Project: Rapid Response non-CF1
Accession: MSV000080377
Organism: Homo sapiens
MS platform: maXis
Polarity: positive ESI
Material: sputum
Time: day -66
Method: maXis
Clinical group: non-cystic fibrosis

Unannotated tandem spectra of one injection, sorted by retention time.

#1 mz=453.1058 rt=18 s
SMALL PEAKS (<10%): 96.8969 / 98.8941 / 112.8671 / 134.9654 / 157.0803 / 163.9921 / 164.8904 / 180.8610 / 185.9163 / 186.8682 / 196.8304 / 198.8246 / 202.8413 / 212.7955 / 231.0452 / 238.8091 / 240.9685 / 252.9789 / 322.7715 / 332.9999 / 419.1159. BIG PEAKS (>30%): 453.1036.

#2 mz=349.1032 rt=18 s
SMALL PEAKS (<10%): 86.0790 / 98.8927 / 106.0396 / 106.9339 / 112.8682 / 113.9729 / 114.8701 / 118.0380 / 119.9745 / 162.0095 / 164.0133 / 164.8882 / 176.0240 / 180.8610 / 186.8672 / 196.8315 / 205.0155 / 232.8422 / 295.0085. MID-SIZE PEAKS (10-30%): 96.8989. BIG PEAKS (>30%): 349.1021.

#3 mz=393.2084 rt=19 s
SMALL PEAKS (<10%): 82.9428 / 96.9158 / 142.9442 / 156.0440 / 162.0530 / 164.9287 / 182.8944 / 186.9106 / 196.8726 / 199.9843 / 211.0605 / 212.8386 / 220.8962 / 260.8372 / 304.8334 / 306.0048 / 322.8368 / 335.0107. MID-SIZE PEAKS (10-30%): 180.8997. BIG PEAKS (>30%): 393.2079.

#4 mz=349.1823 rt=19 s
SMALL PEAKS (<10%): 106.0607 / 107.0673 / 114.8877 / 137.0763 / 196.8702 / 202.0559. MID-SIZE PEAKS (10-30%): 112.8921 / 164.9281 / 165.0630 / 180.9053. BIG PEAKS (>30%): 349.1812.

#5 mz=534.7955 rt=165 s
MID-SIZE PEAKS (10-30%): 98.0607 / 110.0877 / 116.0695 / 159.1114 / 195.1154 / 224.1382 / 244.1263 / 253.1343 / 274.1294 / 312.1765 / 336.2044 / 349.1843 / 360.7181 / 409.2320 / 423.1377 / 457.7542 / 458.2763 / 477.2759 / 527.2981. BIG PEAKS (>30%): 127.0847 / 155.0806 / 252.1358.

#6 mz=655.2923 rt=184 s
MID-SIZE PEAKS (10-30%): 47.9296 / 49.9474 / 161.0909 / 175.0349 / 229.1215 / 230.1599 / 249.1645 / 285.8840 / 373.1685 / 378.1214 / 461.2556 / 472.2860 / 506.2412 / 509.2315 / 534.3510 / 536.2242 / 539.8101. BIG PEAKS (>30%): 136.0745 / 145.0630 / 260.0864 / 283.1257 / 345.1729.

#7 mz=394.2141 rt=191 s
BIG PEAKS (>30%): 84.0764 / 110.0698 / 120.0796 / 129.0989 / 130.0653 / 132.0762 / 136.0729 / 151.0787 / 155.0877 / 156.1043 / 167.1210 / 168.9815 / 169.1289 / 170.1127 / 190.0781 / 201.1226 / 204.0169 / 211.1106 / 231.1624 / 310.0358 / 315.1706 / 394.2100.

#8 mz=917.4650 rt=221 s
BIG PEAKS (>30%): 132.9925 / 144.0617 / 168.9582 / 179.0367 / 187.1052 / 204.0879 / 256.0846 / 270.1125 / 274.0999 / 400.1909 / 492.2111 / 514.2610 / 678.3326 / 723.9247 / 728.6605 / 730.2819 / 769.3366 / 792.5645 / 799.0695 / 808.8372 / 868.8477 / 917.4684.

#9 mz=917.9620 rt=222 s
BIG PEAKS (>30%): 157.0970 / 188.0828 / 215.1328 / 242.0813 / 244.1393 / 292.1056 / 305.1377 / 338.2087 / 366.1444 / 378.1545 / 401.2298 / 470.2350 / 502.2957 / 515.3077 / 657.7615 / 704.7039 / 741.2009 / 803.3575 / 858.9857 / 865.4706 / 890.5209 / 901.4361.

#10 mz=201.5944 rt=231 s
BIG PEAKS (>30%): 84.0217 / 91.0527 / 95.0836 / 96.0767 / 98.0953 / 110.0938 / 111.0996 / 122.0373 / 135.0199 / 137.0253 / 138.0581 / 144.9411 / 150.0616 / 160.9548 / 161.0532 / 167.9984 / 170.0245 / 173.0472 / 174.9772 / 178.0513 / 189.0463 / 190.0315.

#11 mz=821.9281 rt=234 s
MID-SIZE PEAKS (10-30%): 113.0715 / 153.0076 / 173.1263 / 186.0786 / 197.1670 / 215.1363 / 233.0337 / 245.9250 / 274.1490 / 292.0965 / 340.2057 / 341.1758 / 402.1798 / 402.2531 / 472.2695 / 685.1935 / 690.2393 / 703.0099 / 818.4189 / 820.3266. BIG PEAKS (>30%): 272.1731 / 424.1639.

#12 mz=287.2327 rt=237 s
SMALL PEAKS (<10%): 109.0993 / 110.0669 / 111.1038 / 152.0356 / 153.0864 / 156.0993 / 162.9736 / 179.0208 / 179.1458 / 184.1921 / 215.0248 / 221.1365. MID-SIZE PEAKS (10-30%): 185.1696 / 194.9488. BIG PEAKS (>30%): 127.1091 / 184.1683.
